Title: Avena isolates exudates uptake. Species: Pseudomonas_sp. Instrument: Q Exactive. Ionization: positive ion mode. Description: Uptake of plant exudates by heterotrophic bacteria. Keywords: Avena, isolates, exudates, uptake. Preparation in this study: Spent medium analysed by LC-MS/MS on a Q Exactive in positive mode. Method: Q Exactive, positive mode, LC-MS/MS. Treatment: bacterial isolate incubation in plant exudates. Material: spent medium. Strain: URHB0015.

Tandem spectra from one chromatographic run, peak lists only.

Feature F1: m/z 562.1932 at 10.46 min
mass,Abundance
562.2013,71
527.1527,327
509.1494,470
495.1312,844
478.4626,80
477.1196,108
371.1136,299
353.1041,999
348.0160,75
339.0886,110
335.0930,482
325.1058,96
321.0748,117
307.0983,104
271.9911,84
189.8746,67
171.9004,83
164.1012,85
64.9140,58
50.0121,55

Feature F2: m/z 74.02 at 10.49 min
mass,Abundance
67.0774,999

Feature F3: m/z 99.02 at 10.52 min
mass,Abundance
83.0865,512
82.0297,39
72.9806,22
72.0455,123
71.9530,625
70.0662,22
69.0346,33
56.9660,999
55.0554,205

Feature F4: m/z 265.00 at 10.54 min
mass,Abundance
256.0044,278
247.0725,23
241.9884,999
223.9778,439

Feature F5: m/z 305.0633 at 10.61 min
mass,Abundance
305.0629,999
272.8915,18
235.0858,100
219.1752,141
195.0544,19
177.0444,169
133.0180,16
100.0596,13
82.9463,16
80.9491,13
64.9233,10

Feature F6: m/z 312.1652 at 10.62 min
mass,Abundance
312.1656,314
253.0671,246
221.1034,168
149.0242,500
103.0398,315
91.0554,999
59.9280,68

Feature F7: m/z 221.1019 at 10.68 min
mass,Abundance
163.0973,30
147.0656,44
119.0711,59
104.0433,24
103.0763,403
103.0399,999
99.0452,32
89.0607,24
87.0451,276
59.0503,277

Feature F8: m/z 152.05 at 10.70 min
mass,Abundance
152.0479,999
134.0604,17
89.0605,20
59.0742,183
58.0662,123

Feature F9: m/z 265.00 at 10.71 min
mass,Abundance
256.0045,329
241.9886,999
223.9782,464
196.9675,24
132.0852,22
129.9881,24
103.0401,31

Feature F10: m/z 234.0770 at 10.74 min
mass,Abundance
234.0778,999
216.0871,104
174.0777,27
144.9937,971
112.0740,254
96.9179,21

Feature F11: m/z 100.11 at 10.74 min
mass,Abundance
100.1132,222
83.0866,741
72.0453,40
71.9529,134
60.0456,23
59.0615,999
58.0299,27
56.9660,185
55.0554,353

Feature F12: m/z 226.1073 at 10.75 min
mass,Abundance
226.1092,315
190.0878,43
116.8779,22
114.9622,117
107.0498,40
90.0559,107
74.0612,30
60.0456,999

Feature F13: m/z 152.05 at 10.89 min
mass,Abundance
152.0480,999
63.0405,10
59.0741,179
58.0663,141

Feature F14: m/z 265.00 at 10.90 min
mass,Abundance
256.0040,378
241.9885,999
223.9779,464

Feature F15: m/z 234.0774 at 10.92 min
mass,Abundance
234.0780,999
179.1074,29
174.0766,114
173.9318,23
144.9937,964
112.0741,226
91.1240,21

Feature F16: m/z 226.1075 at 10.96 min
mass,Abundance
226.1077,249
147.0435,21
114.9623,101
107.0501,40
100.1248,20
90.0558,107
60.0455,999

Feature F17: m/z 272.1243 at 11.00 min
mass,Abundance
272.1266,999
255.0986,158
254.1153,70
126.8358,19
73.0039,15
65.8898,16
63.0846,15
54.0449,15

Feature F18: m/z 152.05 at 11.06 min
mass,Abundance
152.0480,999
128.9182,14
106.1174,32
89.0907,23
89.0606,15
59.0741,216
58.0664,136

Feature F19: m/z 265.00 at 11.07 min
mass,Abundance
256.0040,364
241.9884,999
223.9778,455
159.1881,22

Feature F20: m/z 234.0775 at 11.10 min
mass,Abundance
234.0780,999
212.8898,18
179.1074,26
174.0771,124
144.9936,855
112.0741,184
88.0226,21

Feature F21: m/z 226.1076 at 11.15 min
mass,Abundance
226.1091,222
208.0968,26
155.0438,32
120.0572,22
114.9622,123
109.1023,24
107.0502,36
107.0320,20
90.0559,82
60.0456,999

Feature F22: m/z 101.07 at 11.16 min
mass,Abundance
101.0717,62
84.0900,24
83.0866,240
74.0975,97
74.0612,36
72.0818,39
60.0455,30
59.0616,999
55.0554,126

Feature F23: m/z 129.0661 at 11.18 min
mass,Abundance
129.0666,558
112.0762,22
111.0563,31
83.0614,999
55.0555,25

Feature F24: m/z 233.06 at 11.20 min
mass,Abundance
233.0640,999
213.9188,22
205.1241,29
193.9143,20
186.0380,21
174.0769,454
144.9938,776
119.9200,20
117.1586,20
114.1372,19
112.0742,221

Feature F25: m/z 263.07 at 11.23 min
mass,Abundance
171.1390,32
149.1235,29
104.9932,999
87.9081,28

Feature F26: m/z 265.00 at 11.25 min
mass,Abundance
256.0040,298
241.9887,999
223.9777,422
196.9664,25

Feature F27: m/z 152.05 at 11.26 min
mass,Abundance
152.0480,999
134.0608,20
80.9084,15
59.0742,179
58.0663,119
57.0629,13

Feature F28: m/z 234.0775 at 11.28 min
mass,Abundance
234.0784,999
174.0770,78
144.9936,919
112.0741,225
88.0225,25

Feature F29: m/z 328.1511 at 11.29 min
mass,Abundance
328.1517,999
286.1413,40
282.1460,19
252.9988,18
251.0013,16
238.1196,36
228.1073,32
227.1036,655
210.1253,36
185.0928,31
183.1141,32
176.9902,38
174.9926,95
114.0559,77
98.9852,277

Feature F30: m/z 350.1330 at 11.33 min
mass,Abundance
350.1339,999
322.1370,164
279.1175,17
278.1122,422
249.0845,141
234.1224,184
204.0359,13
165.0647,54
143.1604,13
83.1061,12

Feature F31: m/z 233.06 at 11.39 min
mass,Abundance
233.0639,999
193.1307,14
174.0766,114
144.9936,659
120.0821,14
112.0740,183
105.8639,15
103.0398,31
81.0380,13

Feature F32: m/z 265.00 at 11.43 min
mass,Abundance
256.0043,351
241.9885,999
241.9637,37
223.9778,419
196.9665,25

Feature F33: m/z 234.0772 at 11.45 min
mass,Abundance
234.0780,999
174.0775,21
144.9936,871
112.0741,214

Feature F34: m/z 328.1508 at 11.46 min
mass,Abundance
328.1515,999
286.1404,30
282.1465,29
252.9981,12
238.1192,24
228.1066,36
227.1035,542
210.1247,40
196.0730,34
185.0929,34
183.1138,34
176.9897,21
174.9930,68
114.0556,81
98.9851,206

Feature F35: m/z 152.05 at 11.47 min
mass,Abundance
152.0479,999
147.0470,15
134.0606,32
89.0600,15
73.1063,12
59.0742,207
58.0662,126
57.0426,12

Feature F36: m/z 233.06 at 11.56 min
mass,Abundance
233.0639,678
174.0777,27
144.9936,999
112.0743,244

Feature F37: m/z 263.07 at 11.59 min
mass,Abundance
203.0612,37
104.9932,999
54.0766,27

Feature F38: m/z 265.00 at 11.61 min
mass,Abundance
256.0045,335
248.1413,23
241.9884,999
241.9635,41
223.9777,425
175.0399,31

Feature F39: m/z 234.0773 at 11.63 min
mass,Abundance
234.0780,999
144.9937,888
112.0740,224

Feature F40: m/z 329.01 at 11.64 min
mass,Abundance
266.0838,25
252.9973,104
251.0005,50
235.7934,23
227.1039,26
176.9904,158
174.9929,330
110.0962,20
106.9565,21
98.9850,999
93.8988,21
78.1093,21
